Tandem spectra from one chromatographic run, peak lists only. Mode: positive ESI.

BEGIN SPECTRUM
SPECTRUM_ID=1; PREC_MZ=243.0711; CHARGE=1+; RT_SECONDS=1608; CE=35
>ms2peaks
	76.953,11
	169.095,8
	199.003,16
	200.184,7
	201.005,14
	201.945,74
	213.077,10
	215.200,9
	225.199,100
	235.095,8
END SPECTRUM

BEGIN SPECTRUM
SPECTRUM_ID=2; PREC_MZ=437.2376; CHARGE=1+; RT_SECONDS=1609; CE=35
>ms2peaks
	262.894,45
	351.148,61
	377.063,43
	382.246,82
	393.482,53
	403.405,48
	419.241,100
	421.136,51
	423.000,84
	427.963,98
END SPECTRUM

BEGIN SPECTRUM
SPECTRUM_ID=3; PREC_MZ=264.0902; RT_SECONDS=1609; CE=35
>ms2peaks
	246.185,13
	249.039,100
END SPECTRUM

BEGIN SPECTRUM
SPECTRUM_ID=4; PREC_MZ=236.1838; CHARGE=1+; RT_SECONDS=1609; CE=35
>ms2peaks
	86.091,100
	87.104,65
	166.118,16
END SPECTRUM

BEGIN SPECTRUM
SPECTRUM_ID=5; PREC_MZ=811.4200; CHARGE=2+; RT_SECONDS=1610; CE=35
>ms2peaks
	666.150,12
	680.097,49
	681.071,7
	722.695,15
	736.587,100
	737.463,18
	788.140,20
	1065.462,7
	1164.523,17
	1165.571,11
END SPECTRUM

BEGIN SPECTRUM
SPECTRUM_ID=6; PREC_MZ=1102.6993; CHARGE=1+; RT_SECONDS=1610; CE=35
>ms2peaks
	485.299,20
	486.257,13
	647.332,28
	648.399,14
	665.301,100
	666.312,53
	1043.356,13
	1044.491,11
	1083.619,18
	1084.611,23
END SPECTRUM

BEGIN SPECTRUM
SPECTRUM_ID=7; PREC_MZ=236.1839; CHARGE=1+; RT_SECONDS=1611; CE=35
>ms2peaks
	86.104,100
	87.110,58
	166.117,15
END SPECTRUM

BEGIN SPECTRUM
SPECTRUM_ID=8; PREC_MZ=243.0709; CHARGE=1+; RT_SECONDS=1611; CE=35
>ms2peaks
	197.141,8
	199.050,11
	200.985,13
	202.005,72
	207.189,9
	215.188,11
	225.145,100
	227.858,11
	233.923,9
	235.059,29
END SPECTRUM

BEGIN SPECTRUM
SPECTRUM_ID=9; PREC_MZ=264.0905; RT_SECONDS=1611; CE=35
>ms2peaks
	246.296,10
	249.025,100
END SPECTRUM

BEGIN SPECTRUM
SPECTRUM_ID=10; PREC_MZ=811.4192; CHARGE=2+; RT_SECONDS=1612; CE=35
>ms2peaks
	666.073,12
	679.820,28
	680.532,25
	722.694,11
	736.598,100
	737.529,12
	788.157,20
	793.663,7
	1164.571,15
	1165.632,9
END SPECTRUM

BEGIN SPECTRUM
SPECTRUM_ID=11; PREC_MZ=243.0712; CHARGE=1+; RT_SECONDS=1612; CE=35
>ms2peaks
	143.135,6
	197.144,8
	199.032,19
	202.166,50
	207.257,9
	211.189,13
	215.252,7
	225.106,100
	227.750,10
	233.824,16
END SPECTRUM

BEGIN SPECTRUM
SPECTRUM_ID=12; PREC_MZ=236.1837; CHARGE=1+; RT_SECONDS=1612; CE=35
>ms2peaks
	86.066,100
	166.073,13
END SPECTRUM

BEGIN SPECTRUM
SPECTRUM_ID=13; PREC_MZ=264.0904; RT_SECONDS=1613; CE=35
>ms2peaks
	246.187,9
	247.911,6
	249.011,100
END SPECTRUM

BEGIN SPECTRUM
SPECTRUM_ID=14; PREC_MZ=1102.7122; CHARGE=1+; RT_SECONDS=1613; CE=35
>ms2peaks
	485.242,16
	486.310,16
	647.258,26
	648.229,23
	665.330,100
	666.402,80
	892.376,11
	1044.526,18
	1083.634,13
	1084.683,36
END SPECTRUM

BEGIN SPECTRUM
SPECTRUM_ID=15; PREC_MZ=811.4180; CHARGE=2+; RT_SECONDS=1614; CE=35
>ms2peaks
	666.105,13
	680.094,48
	681.039,12
	722.426,8
	723.079,10
	736.601,100
	737.529,24
	788.206,18
	801.894,8
	1164.596,17
END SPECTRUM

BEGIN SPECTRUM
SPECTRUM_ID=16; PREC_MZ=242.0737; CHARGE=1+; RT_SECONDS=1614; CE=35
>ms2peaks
	199.090,26
	201.095,50
	203.831,37
	205.971,29
	210.037,48
	221.070,46
	223.014,30
	224.158,100
	225.171,44
	233.295,43
END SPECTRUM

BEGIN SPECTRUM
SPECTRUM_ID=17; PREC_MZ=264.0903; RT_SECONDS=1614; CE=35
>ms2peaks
	218.054,5
	246.205,14
	247.844,6
	248.976,100
END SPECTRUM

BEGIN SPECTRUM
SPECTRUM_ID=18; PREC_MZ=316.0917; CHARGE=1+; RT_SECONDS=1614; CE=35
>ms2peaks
	264.843,60
	273.247,66
	275.092,69
	279.103,48
	280.141,47
	297.260,100
	298.280,99
	300.232,44
	301.195,42
	307.165,79
END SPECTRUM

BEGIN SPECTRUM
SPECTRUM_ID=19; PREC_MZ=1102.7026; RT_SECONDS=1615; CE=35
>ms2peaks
	485.236,19
	486.232,24
	647.286,31
	648.336,24
	665.275,100
	666.358,80
	1043.701,13
	1044.510,20
	1083.659,19
	1084.704,42
END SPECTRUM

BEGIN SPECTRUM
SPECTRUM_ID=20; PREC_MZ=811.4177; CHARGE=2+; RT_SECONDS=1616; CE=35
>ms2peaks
	666.610,9
	680.097,46
	681.023,11
	736.605,100
	737.511,18
	787.839,10
	788.525,12
	1164.598,18
	1165.621,9
	1221.712,7
END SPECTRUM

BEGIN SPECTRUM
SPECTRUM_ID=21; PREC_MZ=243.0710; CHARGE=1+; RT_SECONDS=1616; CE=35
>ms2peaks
	183.124,10
	185.111,12
	197.017,15
	198.846,28
	201.155,12
	202.085,49
	207.218,9
	215.213,16
	225.073,100
	235.217,15
END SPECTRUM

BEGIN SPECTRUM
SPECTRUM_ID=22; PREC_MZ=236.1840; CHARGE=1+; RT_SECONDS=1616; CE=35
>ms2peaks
	86.084,100
	87.083,60
	166.090,14
END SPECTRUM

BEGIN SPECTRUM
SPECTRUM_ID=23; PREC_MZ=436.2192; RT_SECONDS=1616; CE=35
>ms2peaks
	192.015,30
	195.042,89
	381.126,54
	390.258,43
	393.059,100
	404.181,64
	405.488,32
	418.387,87
	420.241,60
	421.025,51
END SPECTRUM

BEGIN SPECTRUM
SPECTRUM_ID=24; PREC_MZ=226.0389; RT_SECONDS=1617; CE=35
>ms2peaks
	180.006,7
	208.159,20
	209.268,12
	210.001,100
	212.083,7
END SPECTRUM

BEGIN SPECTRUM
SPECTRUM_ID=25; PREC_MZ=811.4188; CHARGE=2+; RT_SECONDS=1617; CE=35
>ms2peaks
	666.016,12
	679.885,31
	680.545,25
	722.621,11
	736.610,100
	737.543,16
	788.132,17
	1065.548,7
	1164.538,15
	1165.542,9
END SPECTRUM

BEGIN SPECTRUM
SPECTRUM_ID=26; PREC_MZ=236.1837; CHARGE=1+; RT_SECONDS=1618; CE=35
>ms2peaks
	86.110,100
	87.102,50
	166.149,16
END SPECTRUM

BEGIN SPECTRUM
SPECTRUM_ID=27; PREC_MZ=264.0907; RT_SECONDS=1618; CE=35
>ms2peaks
	218.018,6
	246.165,16
	247.884,5
	249.039,100
	251.059,4
END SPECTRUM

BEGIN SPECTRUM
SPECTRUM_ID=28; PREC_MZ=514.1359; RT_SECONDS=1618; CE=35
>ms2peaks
	295.036,90
	375.201,37
	380.987,27
	382.084,24
	389.268,30
	423.941,22
	495.258,25
	496.174,57
	497.277,48
	498.878,100
END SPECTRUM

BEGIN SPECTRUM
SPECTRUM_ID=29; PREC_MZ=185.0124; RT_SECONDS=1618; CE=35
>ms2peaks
	94.947,9
	112.968,10
	138.074,10
	141.057,72
	144.053,100
	156.086,47
	157.134,41
	164.130,20
	167.060,10
	177.002,35
END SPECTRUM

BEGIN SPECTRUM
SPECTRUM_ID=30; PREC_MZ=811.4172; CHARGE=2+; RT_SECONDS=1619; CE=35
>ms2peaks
	666.008,21
	680.060,79
	680.961,15
	722.692,27
	736.339,100
	737.081,99
	788.105,28
	1164.544,27
	1165.595,15
	1221.506,12
END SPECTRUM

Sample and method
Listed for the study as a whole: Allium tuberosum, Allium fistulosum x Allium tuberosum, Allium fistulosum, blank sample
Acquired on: LTQ-FT (Thermo Fisher Scientific)
Sample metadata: tissue: leaf; organism: Allium tuberosum; cultivar: Kinumidori
Dataset: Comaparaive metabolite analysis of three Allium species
